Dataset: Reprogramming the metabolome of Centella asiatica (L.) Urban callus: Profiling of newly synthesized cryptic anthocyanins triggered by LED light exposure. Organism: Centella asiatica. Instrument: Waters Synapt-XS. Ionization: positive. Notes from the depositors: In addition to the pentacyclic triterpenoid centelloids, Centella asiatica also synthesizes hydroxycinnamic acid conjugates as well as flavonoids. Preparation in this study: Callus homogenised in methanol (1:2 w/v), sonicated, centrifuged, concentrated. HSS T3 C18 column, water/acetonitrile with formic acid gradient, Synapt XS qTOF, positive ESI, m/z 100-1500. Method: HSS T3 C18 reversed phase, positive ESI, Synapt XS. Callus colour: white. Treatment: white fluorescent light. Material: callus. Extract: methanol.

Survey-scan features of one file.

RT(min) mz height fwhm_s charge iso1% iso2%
15.11 320.281 4.0e2 3 - - -
15.11 570.862 3.5e2 3 2 60 -
15.11 575.535 3.0e2 3 - - -
15.11 280.285 2.4e2 2 - - -
15.11 565.393 7.3e2 3 2 82 -
15.11 570.351 6.0e2 2 2 46 -
15.11 320.275 3.4e2 1 - - -
15.11 590.898 2.7e2 3 - - -
15.11 544.383 2.5e2 2 - - -
15.12 548.337 5.8e2 3 1 35 -
15.12 543.380 8.2e2 3 2 59 -
15.12 568.878 4.2e2 3 - - -
15.12 546.853 3.7e2 3 - - -
15.12 535.371 2.5e2 2 - - -
15.13 548.843 3.6e2 3 - - -
15.13 524.832 2.9e2 2 - - -
15.13 280.117 2.7e2 5 - - -
15.13 521.378 5.5e2 2 2 97 -
15.13 526.824 4.8e2 3 - - -
15.14 504.312 4.6e2 2 2 56 -
15.14 187.141 4.1e2 43 - - -
15.14 980.686 4.0e2 3 - - -
15.14 980.669 3.7e2 3 - - -
15.14 199.197 2.8e2 3 - - -
15.14 297.264 2.7e2 5 - - -
15.14 501.830 7.8e2 2 2 73 -
15.14 985.619 2.5e2 3 1 58 -
15.15 892.606 3.5e2 2 - - -
15.15 941.617 2.9e2 3 - - -
15.15 941.589 3.5e2 2 1 46 -
15.15 342.138 3.6e2 2 - - -
15.15 848.562 3.5e2 2 1 51 19
15.15 897.562 3.2e2 2 1 53 12
15.16 897.576 3.9e2 2 - - -
15.16 848.584 3.7e2 2 1 47 16
15.16 893.617 2.4e2 2 1 27 -
15.16 760.527 4.3e2 3 - - -
15.16 804.559 3.6e2 4 - - -
15.16 804.541 3.1e2 3 1 74 -
15.17 809.503 4.7e2 2 1 49 11
15.17 853.518 3.1e2 2 1 49 -
15.17 498.410 3.0e2 6 - - -
15.17 765.488 5.0e2 3 1 37 13
15.18 190.065 3.0e2 3 - - -
15.18 765.479 4.3e2 3 1 54 -
15.18 760.513 3.3e2 4 - - -
15.18 721.441 3.8e2 4 1 69 20
15.18 721.464 3.1e2 3 - - -
15.18 677.435 2.4e2 3 - - -
15.19 633.392 3.5e2 2 1 42 -
15.19 716.496 3.8e2 3 1 73 -
15.19 628.430 2.9e2 3 1 58 -
15.19 365.131 2.7e2 12 - - -
15.19 672.463 3.8e2 4 1 46 -
15.19 633.410 2.5e2 2 - - -
15.20 589.352 2.4e2 2 - - -
15.20 589.367 2.7e2 3 1 53 -
15.21 248.186 6.5e2 2 - - -
15.22 207.144 2.5e2 4 - - -
15.22 498.404 5.3e2 6 - - -
15.22 297.265 3.2e2 5 - - -
15.23 201.208 2.3e2 3 - - -
15.25 301.093 2.6e2 4 - - -
15.26 342.133 3.3e2 1 - - -
15.26 225.152 3.5e2 10 - - -
15.27 228.248 5.2e2 2 - - -
15.27 269.280 3.5e2 1 - - -
15.27 435.392 5.1e2 16 - - -
15.27 187.141 3.8e2 7 - - -
15.28 224.148 2.8e2 5 - - -
15.29 242.303 3.7e2 21 - - -
15.30 498.408 4.4e2 9 - - -
15.30 365.134 3.0e2 11 - - -
15.30 158.110 2.6e2 4 - - -
15.31 575.542 2.9e2 2 - - -
15.31 435.399 4.6e2 3 - - -
15.32 297.265 3.4e2 4 - - -
15.32 242.301 3.4e2 2 - - -
15.33 217.120 3.2e2 3 - - -
15.33 207.140 3.1e2 9 - - -
15.35 319.248 2.5e2 10 - - -
15.36 207.144 2.4e2 2 - - -
15.38 575.547 3.9e2 32 1 55 -
15.38 280.118 2.9e2 16 - - -
15.39 435.397 4.0e2 1 - - -
15.39 229.163 3.9e2 2 - - -
15.40 283.288 2.7e2 3 - - -
15.40 342.127 4.4e2 19 - - -
15.41 327.277 6.4e2 3 1 31 -
15.41 267.288 3.2e2 9 - - -
15.41 207.139 3.0e2 7 - - -
15.42 226.175 4.2e2 3 - - -
15.42 301.096 3.7e2 9 - - -
15.42 242.303 4.7e2 14 - - -
15.43 342.132 3.9e2 1 - - -
15.43 371.301 3.4e2 2 - - -
15.43 360.274 2.9e2 9 - - -
15.43 365.137 3.4e2 2 - - -
15.43 435.389 2.6e2 6 - - -
15.44 371.312 2.8e2 3 - - -
